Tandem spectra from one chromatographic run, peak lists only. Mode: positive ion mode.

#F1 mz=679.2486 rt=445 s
677.4758 ... 7
677.4355 ... 10
677.3643 ... 6
367.1549 ... 7
366.2379 ... 8
366.1407 ... 40
365.1319 ... 100
365.0782 ... 27
351.2417 ... 6
338.1061 ... 18
337.1053 ... 76
334.2068 ... 6
313.1201 ... 6
277.2134 ... 6
254.2078 ... 6
209.1139 ... 6
207.0910 ... 8
195.0975 ... 9

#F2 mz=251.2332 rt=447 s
251.2312 ... 100
234.2259 ... 10
233.2265 ... 20
207.2122 ... 10
190.1139 ... 8
169.1556 ... 11
163.1484 ... 8
152.1428 ... 8
150.1384 ... 8
145.0260 ... 8
137.1389 ... 7
124.1153 ... 11
110.0873 ... 7
109.0998 ... 8
107.0884 ... 8
99.0777 ... 20
97.0739 ... 8
95.0790 ... 10

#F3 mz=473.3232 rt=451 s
473.3214 ... 19
471.3665 ... 8
471.3356 ... 8
456.3315 ... 6
412.2862 ... 5
327.1597 ... 6
301.2036 ... 12
279.2341 ... 5
266.9716 ... 4
233.0792 ... 6
211.0988 ... 5
197.1059 ... 6
196.0985 ... 11
195.0992 ... 100
175.1106 ... 6
165.1118 ... 5
149.0542 ... 5
143.0606 ... 6

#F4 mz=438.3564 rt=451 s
436.3372 ... 38
436.2165 ... 66
421.3205 ... 44
324.2265 ... 50
306.2489 ... 47
298.2319 ... 39
293.2043 ... 86
287.2328 ... 40
280.2207 ... 39
279.2319 ... 100
259.1903 ... 48
246.1322 ... 34
211.1169 ... 35
151.0997 ... 32
138.1422 ... 41
99.0815 ... 55
95.0865 ... 34
91.0651 ... 44

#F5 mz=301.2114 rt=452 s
301.2081 ... 100
299.1904 ... 9
299.1453 ... 12
270.2295 ... 8
263.2310 ... 11
258.2417 ... 9
251.2258 ... 8
246.2220 ... 7
243.1712 ... 9
201.1565 ... 15
182.1620 ... 12
167.1811 ... 9
167.0746 ... 9
145.0869 ... 21
135.1195 ... 8
127.1109 ... 11
83.0780 ... 13
75.0320 ... 17

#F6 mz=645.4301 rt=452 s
645.4283 ... 100
643.4534 ... 16
643.4183 ... 15
351.2049 ... 14
349.2001 ... 15
336.2462 ... 14
335.2152 ... 24
334.1977 ... 28
333.2025 ... 30
321.2398 ... 13
317.2160 ... 18
305.1738 ... 13
267.1190 ... 19
263.1234 ... 30
261.1116 ... 12
221.1139 ... 51
207.1000 ... 18
195.0978 ... 30

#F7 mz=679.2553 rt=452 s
677.5377 ... 5
677.4608 ... 8
677.4088 ... 8
676.5378 ... 7
676.4491 ... 8
675.4672 ... 5
663.4586 ... 6
367.2759 ... 5
366.1399 ... 44
365.1332 ... 100
351.1824 ... 5
338.1005 ... 14
337.1024 ... 52
276.1954 ... 5
248.1318 ... 6
227.1292 ... 9
188.1173 ... 6
161.1078 ... 5

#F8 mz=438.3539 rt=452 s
438.3600 ... 100
423.3447 ... 42
420.3441 ... 41
405.3474 ... 33
402.3101 ... 28
324.2354 ... 31
306.2323 ... 58
296.2432 ... 31
293.2014 ... 27
285.0387 ... 31
279.2221 ... 51
212.1259 ... 24
167.1046 ... 32
163.1477 ... 33
125.0970 ... 27
109.0958 ... 34
98.0642 ... 29
95.0701 ... 31

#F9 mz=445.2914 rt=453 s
445.2940 ... 5
443.3347 ... 15
428.3658 ... 6
427.3442 ... 18
302.2148 ... 15
301.2120 ... 100
287.2003 ... 4
189.1200 ... 5
167.0642 ... 6

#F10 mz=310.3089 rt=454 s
310.3091 ... 100
308.2949 ... 17
293.2058 ... 19
291.1949 ... 21
275.1934 ... 9
207.0167 ... 7
196.1181 ... 8
181.1189 ... 7
176.9144 ... 8
175.1169 ... 9
170.1230 ... 10
143.1066 ... 8
139.1103 ... 7
137.0928 ... 9
114.0890 ... 7
100.0720 ... 10
97.0672 ... 7
95.0890 ... 11

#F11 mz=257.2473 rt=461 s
257.2442 ... 100
238.1893 ... 6
210.1869 ... 19
201.1862 ... 16
187.1706 ... 12
173.1563 ... 12
167.1376 ... 12
136.1201 ... 23
135.1188 ... 5
131.0889 ... 17
115.0611 ... 17
99.0864 ... 16
95.0855 ... 18
95.0643 ... 14
89.0573 ... 15

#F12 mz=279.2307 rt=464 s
277.2091 ... 26
277.1795 ... 22
263.2449 ... 16
261.2324 ... 17
234.2323 ... 18
205.1550 ... 17
191.1867 ... 26
181.0850 ... 19
174.1442 ... 20
173.1358 ... 20
165.1245 ... 20
159.0974 ... 17
137.1345 ... 42
136.1221 ... 19
123.1219 ... 16
109.0989 ... 38
107.0853 ... 61
95.0849 ... 100

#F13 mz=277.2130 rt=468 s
277.2117 ... 100
275.0844 ... 10
259.1217 ... 11
199.1145 ... 8
195.1320 ... 20
180.1478 ... 8
179.1048 ... 8
179.0769 ... 9
175.1504 ... 10
155.1091 ... 16
151.1107 ... 12
133.1022 ... 13
121.0979 ... 20
111.0693 ... 8
109.1002 ... 8
107.0846 ... 7
95.0862 ... 20
93.0643 ... 11

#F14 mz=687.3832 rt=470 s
685.5125 ... 8
685.4706 ... 17
685.4321 ... 10
685.3397 ... 8
667.4880 ... 8
449.3295 ... 9
377.2809 ... 8
374.2682 ... 12
373.2693 ... 69
351.0724 ... 7
339.2803 ... 7
338.1095 ... 14
337.1030 ... 100
337.0581 ... 14
303.2201 ... 11
233.0787 ... 8
181.0840 ... 9
109.0961 ... 8

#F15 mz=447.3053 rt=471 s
445.3801 ... 5
445.2753 ... 6
445.2269 ... 16
304.2299 ... 24
303.2263 ... 100
179.0662 ... 4
167.0663 ... 9

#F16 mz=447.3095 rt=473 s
447.3144 ... 33
445.3849 ... 19
445.2927 ... 13
445.2326 ... 100
445.1767 ... 20
386.2236 ... 11
343.1439 ... 11
333.0878 ... 14
333.0778 ... 11
304.2440 ... 17
303.2273 ... 46
194.1114 ... 16
189.1061 ... 13
173.0961 ... 15
167.0700 ... 22
153.0916 ... 18
136.1172 ... 14
106.0497 ... 16

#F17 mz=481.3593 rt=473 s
479.3757 ... 83
479.3281 ... 94
336.2143 ... 55
331.1180 ... 75
297.2292 ... 60
295.2324 ... 100
265.2527 ... 54
225.1070 ... 63
207.0892 ... 62
202.1625 ... 64
202.1392 ... 68
186.1502 ... 98
167.1098 ... 62
165.0726 ... 91
160.1113 ... 65
123.0761 ... 79
111.0083 ... 72
100.0785 ... 52

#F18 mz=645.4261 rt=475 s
643.4568 ... 89
629.4435 ... 56
625.4519 ... 51
469.3436 ... 52
351.2165 ... 66
335.1843 ... 50
333.2001 ... 83
333.1811 ... 71
291.1891 ... 100
283.0007 ... 37
279.2177 ... 51
277.1687 ... 40
275.1993 ... 51
249.1966 ... 38
233.1840 ... 42
175.1053 ... 40
173.0894 ... 41
117.0820 ... 71

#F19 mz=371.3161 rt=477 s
369.3421 ... 100
369.2798 ... 21
337.3101 ... 13
279.2312 ... 11
279.2103 ... 12
261.2580 ... 10
257.2049 ... 15
246.1982 ... 11
173.1149 ... 10
167.1078 ... 10
161.0961 ... 10
159.1101 ... 16
137.1247 ... 10
135.1204 ... 17
125.1340 ... 12
123.1104 ... 10
109.0935 ... 11
98.1054 ... 9

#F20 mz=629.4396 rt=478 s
629.4417 ... 100
627.4772 ... 19
627.4233 ... 17
627.3467 ... 15
613.4683 ... 14
613.4369 ... 18
612.4752 ... 14
611.4614 ... 15
351.2674 ... 20
335.2198 ... 37
334.2004 ... 17
333.1955 ... 25
318.2121 ... 25
263.1266 ... 15
249.1073 ... 34
247.1296 ... 84
243.2093 ... 15
221.1141 ... 17

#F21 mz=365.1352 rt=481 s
365.1354 ... 100
363.2881 ... 11
338.3393 ... 2
287.2625 ... 2
277.1947 ... 3
251.1147 ... 2
247.2413 ... 2
243.0572 ... 2
240.1795 ... 2
234.0431 ... 2
179.1426 ... 2
173.1177 ... 2
169.1051 ... 2
158.0944 ... 2
149.1349 ... 2
145.0923 ... 2
109.1014 ... 4
97.0646 ... 2

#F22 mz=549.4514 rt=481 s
547.3975 ... 13
546.4366 ... 10
533.3872 ... 10
531.4212 ... 15
377.3154 ... 13
337.1057 ... 14
297.2419 ... 15
296.2309 ... 13
295.2297 ... 76
278.2074 ... 22
277.2177 ... 100
237.2188 ... 25
236.2104 ... 12
219.2121 ... 13
213.1444 ... 9
195.1377 ... 33
189.1127 ... 14
179.1280 ... 16

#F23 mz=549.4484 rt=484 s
547.4000 ... 28
547.3523 ... 43
433.3402 ... 30
423.2701 ... 35
307.2202 ... 32
295.2267 ... 51
295.2029 ... 35
277.2188 ... 100
254.2146 ... 31
238.2134 ... 30
238.1654 ... 33
237.2166 ... 62
236.2048 ... 52
195.1386 ... 31
189.1047 ... 31
184.1302 ... 31
173.1213 ... 34
156.1336 ... 83

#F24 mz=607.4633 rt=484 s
605.4825 ... 72
605.4179 ... 58
591.4437 ... 36
590.5506 ... 46
351.2578 ... 67
346.2213 ... 36
329.2362 ... 38
328.2130 ... 50
295.2264 ... 82
294.2442 ... 43
293.1979 ... 38
277.2055 ... 100
195.1400 ... 36
189.1052 ... 45
166.1277 ... 40
165.1290 ... 39
165.0900 ... 62
93.0658 ... 39

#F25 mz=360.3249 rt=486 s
360.3199 ... 100
299.2484 ... 4
272.2382 ... 6
247.2442 ... 4
239.2249 ... 7
205.1580 ... 6
164.0744 ... 5
163.0736 ... 13
122.1003 ... 8
105.0651 ... 12
105.0350 ... 4

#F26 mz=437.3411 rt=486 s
437.3380 ... 100
420.3573 ... 14
399.3752 ... 12
324.2769 ... 18
295.1812 ... 15
285.2237 ... 12
279.2625 ... 12
265.1555 ... 12
261.1858 ... 14
255.1956 ... 14
233.2408 ... 12
229.1891 ... 13
226.1051 ... 12
221.1601 ... 12
199.1124 ... 18
165.0996 ... 16
154.1285 ... 12
149.1189 ... 17

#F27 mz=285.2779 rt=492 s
285.2745 ... 100
283.1884 ... 10
249.2163 ... 3
243.1417 ... 10
185.1893 ... 14
177.1591 ... 15
163.1528 ... 11
131.1000 ... 17
125.1286 ... 11
111.0816 ... 11
103.0582 ... 7

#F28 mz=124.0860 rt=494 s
124.0834 ... 100
124.0393 ... 11
123.1124 ... 10
123.0808 ... 11

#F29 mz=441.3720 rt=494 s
441.3656 ... 100
439.3565 ... 56
439.3149 ... 33
425.3768 ... 24
424.3584 ... 47
381.2967 ... 33
325.2548 ... 42
249.1800 ... 29
235.1810 ... 27
229.1784 ... 27
217.1793 ... 24
206.2031 ... 25
197.0905 ... 24
194.1589 ... 25
191.1412 ... 25
186.1486 ... 35
177.1297 ... 24
168.1365 ... 50

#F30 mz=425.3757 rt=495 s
408.3681 ... 33
407.3604 ... 68
329.2779 ... 39
279.2438 ... 39
255.2058 ... 38
243.2197 ... 34
219.2122 ... 56
218.1988 ... 61
217.1932 ... 79
207.1680 ... 53
205.1916 ... 49
204.1761 ... 45
191.1755 ... 71
189.1429 ... 39
180.9886 ... 83
177.1685 ... 53
136.1305 ... 33
95.0837 ... 100

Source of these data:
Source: Homo sapiens
Instrument: maXis
Run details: extract: 80% methanol; method: reverse phase C18, positive ESI, maXis II; clinical group: deceased; material: skin swab; treatment: decomposition of donor body outdoors
Data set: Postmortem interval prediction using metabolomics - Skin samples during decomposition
